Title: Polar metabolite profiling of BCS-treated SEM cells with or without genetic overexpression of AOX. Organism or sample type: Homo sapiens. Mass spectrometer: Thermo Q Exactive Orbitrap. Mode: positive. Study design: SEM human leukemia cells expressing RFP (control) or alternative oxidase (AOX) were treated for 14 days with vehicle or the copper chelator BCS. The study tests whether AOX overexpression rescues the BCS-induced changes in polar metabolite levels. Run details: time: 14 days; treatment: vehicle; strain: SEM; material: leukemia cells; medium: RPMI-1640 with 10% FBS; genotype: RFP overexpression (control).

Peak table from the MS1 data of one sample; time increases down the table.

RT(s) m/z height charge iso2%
370 90.055 3.3e5 - -
370 247.166 2.8e5 - -
370 167.106 1.0e5 - -
370 221.091 9.8e4 - -
370 177.112 6.1e4 - -
370 196.060 5.2e4 - -
370 219.174 5.0e4 - -
370 175.148 4.9e4 - -
370 159.112 4.7e4 - -
370 198.112 4.4e4 - -
370 681.475 4.2e4 - -
370 147.080 4.2e4 - -
370 337.103 4.1e4 - -
371 338.087 7.4e4 - -
371 169.122 6.3e4 - -
371 207.123 5.4e4 - -
371 120.070 4.9e4 - -
371 187.096 4.8e4 - -
371 122.069 4.1e4 - -
373 342.058 9.1e4 - -
373 239.086 7.9e4 - -
373 438.076 5.5e4 - -
373 145.985 5.0e4 - -
373 308.068 4.7e4 - -
374 216.086 9.6e4 - -
374 156.064 9.0e4 - -
374 213.087 7.3e4 - -
374 360.116 6.0e4 - -
374 233.112 5.8e4 - -
374 167.033 5.7e4 - -
374 190.071 5.1e4 - -
374 145.072 5.1e4 - -
374 215.102 5.0e4 - -
374 180.101 4.7e4 - -
374 125.096 4.6e4 - -
374 502.242 4.4e4 - -
374 156.138 4.3e4 - -
376 83.085 6.1e4 - -
376 166.107 6.0e4 - -
376 147.076 5.5e4 - -
376 197.153 3.9e4 - -
377 84.044 3.0e5 - -
377 72.044 1.8e5 - -
377 156.077 1.1e5 - -
377 151.056 5.8e4 - -
377 438.376 4.1e4 - -
377 358.196 3.9e4 - -
379 138.076 4.1e5 - -
379 143.081 2.8e5 - -
379 156.065 1.7e5 - -
379 160.017 1.6e5 - -
379 131.162 1.3e5 - -
379 144.080 1.1e5 - -
379 137.096 6.1e4 - -
379 208.169 6.0e4 - -
379 164.091 5.9e4 - -
379 109.101 5.8e4 - -
379 120.061 5.5e4 - -
379 157.064 5.1e4 - -
379 199.132 4.9e4 - -
379 287.221 4.6e4 - -
379 168.068 4.1e4 - -
379 247.087 4.1e4 - -
379 114.066 3.9e4 - -
380 118.065 1.7e5 - -
380 157.078 9.5e4 - -
380 150.052 7.5e4 - -
380 170.060 7.0e4 - -
380 400.241 5.8e4 - -
380 685.195 5.5e4 - -
380 202.143 5.3e4 - -
380 247.226 5.1e4 - -
380 235.169 5.0e4 - -
380 77.027 4.8e4 - -
380 156.020 4.0e4 - -
380 200.037 3.9e4 - -
380 270.147 3.8e4 - -
382 146.060 2.2e5 - -
382 159.091 1.8e5 - -
382 111.059 7.8e4 - -
382 515.411 5.5e4 - -
382 227.127 5.0e4 - -
382 820.910 4.9e4 - -
382 285.205 4.4e4 - -
382 120.044 4.3e4 - -
382 396.964 4.0e4 - -
383 137.045 3.9e5 - -
383 157.071 2.3e5 - -
383 155.075 1.9e5 - -
383 107.065 1.5e5 - -
383 132.080 1.1e5 - -
383 211.132 5.0e4 - -
383 130.065 5.0e4 - -
383 806.933 5.0e4 - -
383 233.914 4.1e4 - -
384 140.044 3.9e5 - -
384 119.081 3.7e5 - -
384 108.060 6.4e4 - -
384 172.067 6.3e4 - -
384 277.200 5.4e4 - -
384 805.939 5.0e4 - -
384 103.052 3.9e4 - -
386 184.108 1.8e5 - -
386 138.054 1.4e5 - -
386 171.101 5.3e4 - -
386 294.226 4.9e4 - -
386 182.190 4.9e4 - -
386 124.021 4.4e4 - -
386 326.252 4.1e4 - -
386 832.234 4.1e4 - -
387 186.076 9.7e4 - -
387 445.381 6.5e4 - -
387 237.195 5.8e4 - -
387 140.053 5.0e4 - -
387 91.039 4.8e4 - -
387 199.096 4.0e4 - -
389 222.097 2.1e5 - -
389 126.055 4.1e4 - -
390 118.122 1.9e5 - -
390 196.060 5.4e4 - -
390 178.086 4.2e4 - -
392 159.076 1.5e5 - -
392 804.936 1.3e5 - -
392 124.024 6.5e4 - -
392 235.080 5.2e4 - -
392 101.115 4.8e4 - -
392 112.050 4.2e4 - -
392 186.148 3.8e4 - -
393 141.066 1.8e5 - -
393 408.969 1.4e5 - -
393 150.054 6.7e4 - -
393 230.174 4.2e4 - -
395 232.081 2.6e5 - -
395 282.119 8.9e4 - -
396 178.122 4.4e5 1 -
396 214.071 3.1e5 - -
396 772.962 9.0e4 - -
396 202.017 5.7e4 - -
396 361.007 4.0e4 - -
398 234.076 5.4e5 - -
398 90.091 3.1e5 - -
398 375.005 1.2e5 - -
398 388.985 8.5e4 - -
398 360.015 5.1e4 - -
398 344.226 4.0e4 - -
398 126.091 3.9e4 - -
401 203.175 1.5e5 - -
401 212.102 9.6e4 - -
401 146.044 9.4e4 - -
401 196.126 5.9e4 - -
401 218.175 4.4e4 - -
401 125.096 4.4e4 - -
402 359.011 3.1e5 - -
402 150.112 5.5e4 - -
402 204.134 5.5e4 - -
402 197.117 4.4e4 - -
404 814.927 5.1e5 1 -
404 304.050 2.3e5 - -
404 345.085 1.8e5 1 -
406 233.076 4.2e5 - -
406 205.104 3.1e5 - -
406 173.164 2.0e5 - -
406 191.102 1.4e5 - -
406 461.357 1.2e5 - -
406 247.042 5.2e4 - -
406 101.071 5.1e4 - -
407 161.164 6.2e5 1 -
407 134.081 1.5e5 - -
407 145.072 1.3e5 - -
407 133.072 1.3e5 - -
407 114.110 7.7e4 - -
409 227.086 2.3e5 - -
409 159.149 9.9e4 - -
409 261.120 4.5e4 - -
410 462.985 4.0e4 - -
413 148.097 2.8e5 - -
413 300.068 1.9e5 - -
413 202.118 9.7e4 - -
413 286.248 4.4e4 - -
415 166.097 1.0e5 - -
416 214.143 4.3e5 1 -
416 159.157 1.1e5 - -
416 397.142 9.4e4 - -
416 360.116 3.9e4 - -
418 130.086 1.9e5 - -
418 440.941 1.1e5 - -
418 299.111 4.8e4 - -
418 260.075 3.9e4 - -
419 203.138 5.7e5 1 -
419 85.028 5.8e4 - -
419 112.099 5.0e4 - -
419 358.195 4.9e4 - -
419 832.235 3.9e4 - -
421 232.042 1.9e5 - -
421 129.138 8.5e4 - -
421 374.985 7.2e4 - -
421 380.993 6.3e4 - -
421 166.122 6.2e4 - -
421 199.001 5.0e4 - -
421 120.062 4.6e4 - -
